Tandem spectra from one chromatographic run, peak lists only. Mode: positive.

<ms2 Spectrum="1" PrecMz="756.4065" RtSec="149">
<peakList>
<p x="110.0422" int="1676"/>
<p x="129.0756" int="1321"/>
<p x="155.0578" int="1876"/>
<p x="171.0546" int="1194"/>
<p x="189.0668" int="1439"/>
<p x="226.1020" int="1460"/>
<p x="235.1021" int="1172"/>
<p x="244.1136" int="3655"/>
<p x="263.1248" int="2617"/>
<p x="339.1924" int="2452"/>
<p x="382.1805" int="1757"/>
<p x="400.1906" int="2510"/>
<p x="466.2732" int="3899"/>
<p x="467.2743" int="1129"/>
<p x="494.2686" int="8433"/>
<p x="495.2713" int="2522"/>
<p x="753.3900" int="1184"/>
<p x="756.4064" int="10000"/>
</peakList>
</ms2>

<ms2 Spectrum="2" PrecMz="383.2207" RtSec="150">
<peakList>
<p x="70.0297" int="1852"/>
<p x="86.0640" int="822"/>
<p x="110.0415" int="260"/>
<p x="116.0421" int="737"/>
<p x="120.0534" int="309"/>
<p x="127.0596" int="10000"/>
<p x="128.0625" int="817"/>
<p x="129.0750" int="393"/>
<p x="136.0489" int="238"/>
<p x="155.0576" int="9741"/>
<p x="156.0603" int="742"/>
<p x="169.1113" int="610"/>
<p x="183.1285" int="337"/>
<p x="215.1208" int="3176"/>
<p x="216.1234" int="236"/>
<p x="240.1541" int="471"/>
<p x="268.1519" int="383"/>
<p x="272.1461" int="712"/>
</peakList>
</ms2>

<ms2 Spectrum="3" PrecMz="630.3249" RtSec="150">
<peakList>
<p x="129.0756" int="897"/>
<p x="147.0519" int="1882"/>
<p x="169.1113" int="874"/>
<p x="183.1284" int="993"/>
<p x="197.1088" int="1542"/>
<p x="211.1259" int="1010"/>
<p x="217.1008" int="2272"/>
<p x="240.1184" int="771"/>
<p x="244.1133" int="10000"/>
<p x="245.1158" int="1689"/>
<p x="312.1803" int="1624"/>
<p x="318.1545" int="1175"/>
<p x="369.1831" int="860"/>
<p x="387.1949" int="748"/>
<p x="391.1899" int="905"/>
<p x="411.2532" int="1881"/>
<p x="627.3705" int="1224"/>
<p x="630.3242" int="2202"/>
</peakList>
</ms2>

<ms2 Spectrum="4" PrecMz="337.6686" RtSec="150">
<peakList>
<p x="70.0297" int="3325"/>
<p x="72.0458" int="2275"/>
<p x="84.0117" int="548"/>
<p x="115.0582" int="603"/>
<p x="120.0524" int="564"/>
<p x="129.0754" int="894"/>
<p x="130.0235" int="3677"/>
<p x="136.0498" int="2776"/>
<p x="143.0928" int="7393"/>
<p x="147.0519" int="6479"/>
<p x="159.0684" int="668"/>
<p x="171.0909" int="1296"/>
<p x="227.0855" int="2345"/>
<p x="233.1119" int="4675"/>
<p x="234.1146" int="647"/>
<p x="244.1131" int="10000"/>
<p x="245.1162" int="1096"/>
<p x="261.1089" int="1373"/>
</peakList>
</ms2>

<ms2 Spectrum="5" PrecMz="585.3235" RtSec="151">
<peakList>
<p x="70.0298" int="1345"/>
<p x="101.0406" int="1343"/>
<p x="115.0582" int="1409"/>
<p x="148.0360" int="1725"/>
<p x="169.1113" int="2209"/>
<p x="171.0544" int="1659"/>
<p x="197.1090" int="3264"/>
<p x="198.1051" int="2450"/>
<p x="214.1368" int="1282"/>
<p x="226.1015" int="10000"/>
<p x="227.1042" int="1376"/>
<p x="325.1763" int="2482"/>
<p x="339.1927" int="2856"/>
<p x="371.1841" int="1627"/>
<p x="438.2649" int="1270"/>
<p x="486.2520" int="5239"/>
<p x="487.2549" int="1630"/>
<p x="585.3228" int="4062"/>
</peakList>
</ms2>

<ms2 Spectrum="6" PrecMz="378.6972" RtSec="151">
<peakList>
<p x="70.0298" int="2200"/>
<p x="84.0479" int="2937"/>
<p x="110.0422" int="7910"/>
<p x="120.0530" int="1743"/>
<p x="129.0755" int="8008"/>
<p x="166.0387" int="4387"/>
<p x="176.0967" int="1114"/>
<p x="209.0736" int="1180"/>
<p x="221.1218" int="1058"/>
<p x="223.1381" int="1890"/>
<p x="226.1017" int="1488"/>
<p x="234.1071" int="2146"/>
<p x="235.1038" int="1499"/>
<p x="244.1133" int="1381"/>
<p x="251.1351" int="4165"/>
<p x="263.1246" int="10000"/>
<p x="264.1279" int="1643"/>
<p x="339.1924" int="1190"/>
</peakList>
</ms2>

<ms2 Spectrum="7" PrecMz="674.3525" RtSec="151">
<peakList>
<p x="70.0298" int="560"/>
<p x="127.0600" int="526"/>
<p x="129.0758" int="490"/>
<p x="143.0929" int="415"/>
<p x="147.0522" int="1238"/>
<p x="155.0580" int="590"/>
<p x="171.0546" int="601"/>
<p x="189.0668" int="708"/>
<p x="226.1019" int="466"/>
<p x="227.0861" int="488"/>
<p x="233.1118" int="1526"/>
<p x="244.1137" int="10000"/>
<p x="245.1158" int="1378"/>
<p x="261.1091" int="742"/>
<p x="268.1510" int="504"/>
<p x="407.1855" int="477"/>
<p x="504.2419" int="1421"/>
<p x="505.2440" int="494"/>
</peakList>
</ms2>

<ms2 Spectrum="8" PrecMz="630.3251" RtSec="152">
<peakList>
<p x="70.0301" int="1757"/>
<p x="129.0757" int="2583"/>
<p x="147.0520" int="2042"/>
<p x="155.0577" int="1821"/>
<p x="169.1113" int="2092"/>
<p x="171.0542" int="2469"/>
<p x="183.1281" int="2671"/>
<p x="197.1087" int="3584"/>
<p x="211.1258" int="2673"/>
<p x="217.1006" int="5464"/>
<p x="244.1136" int="10000"/>
<p x="245.1164" int="1615"/>
<p x="294.1692" int="1436"/>
<p x="312.1800" int="3745"/>
<p x="318.1551" int="2576"/>
<p x="411.2536" int="3958"/>
<p x="627.3702" int="2578"/>
<p x="630.3254" int="2069"/>
</peakList>
</ms2>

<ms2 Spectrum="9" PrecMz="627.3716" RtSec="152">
<peakList>
<p x="70.0296" int="2019"/>
<p x="86.0635" int="1588"/>
<p x="127.0599" int="1698"/>
<p x="129.0757" int="2981"/>
<p x="147.0519" int="1804"/>
<p x="155.0579" int="3257"/>
<p x="169.1111" int="2443"/>
<p x="171.0546" int="3115"/>
<p x="183.1284" int="2732"/>
<p x="189.0666" int="2229"/>
<p x="197.1089" int="3640"/>
<p x="211.1258" int="2820"/>
<p x="217.1004" int="5762"/>
<p x="244.1136" int="10000"/>
<p x="312.1806" int="3940"/>
<p x="318.1541" int="2788"/>
<p x="411.2536" int="4158"/>
<p x="627.3693" int="2732"/>
</peakList>
</ms2>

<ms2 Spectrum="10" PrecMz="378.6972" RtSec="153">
<peakList>
<p x="70.0298" int="2515"/>
<p x="84.0478" int="3562"/>
<p x="110.0421" int="9082"/>
<p x="120.0530" int="1923"/>
<p x="129.0757" int="9482"/>
<p x="166.0386" int="4434"/>
<p x="176.0971" int="1301"/>
<p x="209.0733" int="1129"/>
<p x="223.1381" int="2158"/>
<p x="226.1017" int="1559"/>
<p x="234.1076" int="2357"/>
<p x="235.1043" int="1804"/>
<p x="244.1133" int="1439"/>
<p x="251.1352" int="4224"/>
<p x="263.1246" int="10000"/>
<p x="264.1282" int="1874"/>
<p x="339.1930" int="1147"/>
<p x="364.1648" int="1218"/>
</peakList>
</ms2>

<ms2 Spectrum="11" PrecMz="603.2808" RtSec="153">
<peakList>
<p x="70.0299" int="1630"/>
<p x="130.0234" int="1478"/>
<p x="147.0519" int="5093"/>
<p x="171.0545" int="2727"/>
<p x="183.1285" int="10000"/>
<p x="184.1321" int="1440"/>
<p x="211.1259" int="4587"/>
<p x="219.0622" int="2744"/>
<p x="227.0857" int="1321"/>
<p x="233.1115" int="1137"/>
<p x="247.0592" int="2356"/>
<p x="260.1460" int="2532"/>
<p x="261.1089" int="1591"/>
<p x="326.1606" int="1604"/>
<p x="344.1178" int="1748"/>
<p x="357.2044" int="6318"/>
<p x="358.2072" int="1512"/>
<p x="489.2300" int="1451"/>
</peakList>
</ms2>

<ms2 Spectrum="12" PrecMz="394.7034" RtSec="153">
<peakList>
<p x="84.0114" int="3862"/>
<p x="86.0639" int="6011"/>
<p x="102.0247" int="4919"/>
<p x="112.0580" int="2297"/>
<p x="130.0236" int="1414"/>
<p x="132.0757" int="7178"/>
<p x="157.0848" int="1852"/>
<p x="197.1088" int="4900"/>
<p x="199.0885" int="1732"/>
<p x="227.0854" int="1969"/>
<p x="241.1138" int="9321"/>
<p x="243.1181" int="4973"/>
<p x="258.1414" int="3796"/>
<p x="269.1105" int="5005"/>
<p x="286.1382" int="10000"/>
<p x="287.1411" int="1495"/>
<p x="371.2319" int="9976"/>
<p x="372.2349" int="2148"/>
</peakList>
</ms2>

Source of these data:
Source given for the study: Skin microbe isolates
Mass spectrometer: impact HD
Medium: TSB
Material: culture extract of skin isolate
Extract: SPE HLB, 100% MeOH elution
Setting: human skin isolate
Title: Human Skin Microbiome Isolates
Repository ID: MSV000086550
